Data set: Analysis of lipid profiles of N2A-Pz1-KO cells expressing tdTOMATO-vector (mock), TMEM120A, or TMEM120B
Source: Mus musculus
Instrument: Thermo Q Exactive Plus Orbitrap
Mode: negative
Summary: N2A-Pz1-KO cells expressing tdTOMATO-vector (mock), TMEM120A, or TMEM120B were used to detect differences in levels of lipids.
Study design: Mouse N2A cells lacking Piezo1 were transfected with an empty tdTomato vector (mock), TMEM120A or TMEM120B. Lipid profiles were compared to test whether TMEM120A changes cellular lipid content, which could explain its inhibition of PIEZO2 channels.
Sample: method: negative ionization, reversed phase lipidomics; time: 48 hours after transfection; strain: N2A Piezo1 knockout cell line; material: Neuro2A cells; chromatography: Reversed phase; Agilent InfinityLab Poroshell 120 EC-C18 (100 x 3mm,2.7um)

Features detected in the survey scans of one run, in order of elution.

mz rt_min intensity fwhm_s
1120.671 9.44 1.6e5 7
612.305 9.44 7.0e4 9
558.314 9.44 6.4e4 8
697.358 9.44 6.0e4 12
1047.643 9.45 2.7e5 8
998.633 9.45 2.1e5 10
609.301 9.45 1.9e5 9
579.307 9.45 1.4e5 7
666.362 9.45 1.1e5 11
485.068 9.45 9.7e4 7
437.119 9.45 8.5e4 13
698.365 9.45 8.1e4 12
428.338 9.45 7.7e4 18
483.262 9.45 7.2e4 19
507.311 9.45 7.1e4 3
207.994 9.45 6.4e4 17
540.320 9.45 6.4e4 7
207.031 9.45 6.2e4 11
257.212 9.47 1.2e5 20
1103.632 9.47 9.5e4 12
419.241 9.47 8.9e4 7
203.035 9.47 7.8e4 22
858.512 9.47 7.6e4 6
1129.648 9.47 7.4e4 4
309.174 9.47 7.2e4 19
442.266 9.47 6.7e4 12
202.038 9.47 6.3e4 37
638.320 9.47 6.2e4 22
480.290 9.47 6.2e4 7
608.319 9.47 6.1e4 11
304.198 9.48 5.5e5 13
403.139 9.48 2.8e5 13
443.263 9.48 1.6e5 9
1019.635 9.48 1.4e5 5
776.508 9.48 1.2e5 6
405.136 9.48 1.2e5 17
262.191 9.48 9.2e4 11
303.202 9.48 8.5e4 9
783.432 9.48 7.2e4 12
555.285 9.48 6.8e4 9
507.316 9.48 6.8e4 3
724.381 9.48 6.5e4 7
284.148 9.48 6.2e4 7
608.296 9.49 5.1e5 19
546.281 9.49 4.5e5 13
720.519 9.49 3.2e5 13
363.176 9.49 3.2e5 8
694.504 9.49 2.6e5 10
295.158 9.49 2.1e5 11
399.348 9.49 1.7e5 7
260.191 9.49 1.6e5 9
445.179 9.49 1.5e5 9
319.210 9.49 1.0e5 16
1046.653 9.49 9.7e4 12
686.366 9.49 8.9e4 17
387.156 9.49 7.6e4 9
361.275 9.49 6.6e4 11
343.189 9.49 6.2e4 5
201.175 9.51 2.2e5 10
259.191 9.51 1.6e5 11
628.284 9.51 1.2e5 29
263.183 9.51 1.1e5 12
884.528 9.51 9.8e4 12
439.116 9.51 8.7e4 19
311.223 9.51 7.9e4 9
548.416 9.52 3.1e5 10
281.248 9.52 1.8e5 10
534.281 9.52 1.4e5 12
574.315 9.52 1.3e5 20
947.615 9.52 9.3e4 7
441.113 9.52 6.5e4 4
261.188 9.53 5.3e5 11
737.389 9.53 1.8e5 11
464.138 9.53 1.7e5 18
211.134 9.53 1.3e5 8
399.256 9.53 1.3e5 6
402.271 9.53 8.9e4 28
769.417 9.53 8.2e4 12
339.165 9.53 8.0e4 9
311.259 9.53 6.4e4 18
478.274 9.55 3.9e5 4
401.142 9.55 3.1e5 11
306.198 9.55 1.9e5 9
466.135 9.55 1.6e5 14
1055.631 9.55 1.5e5 8
478.267 9.55 1.3e5 13
235.170 9.55 1.2e5 10
1079.631 9.55 1.1e5 11
1078.625 9.55 9.2e4 8
200.176 9.55 8.1e4 12
411.084 9.55 7.8e4 15
478.279 9.56 4.1e5 7
461.267 9.56 1.9e5 18
377.227 9.56 1.7e5 8
538.314 9.56 1.5e5 13
727.368 9.56 1.4e5 8
931.582 9.56 1.1e5 12
365.237 9.56 1.1e5 8
547.284 9.56 1.1e5 17
466.294 9.56 7.3e4 9
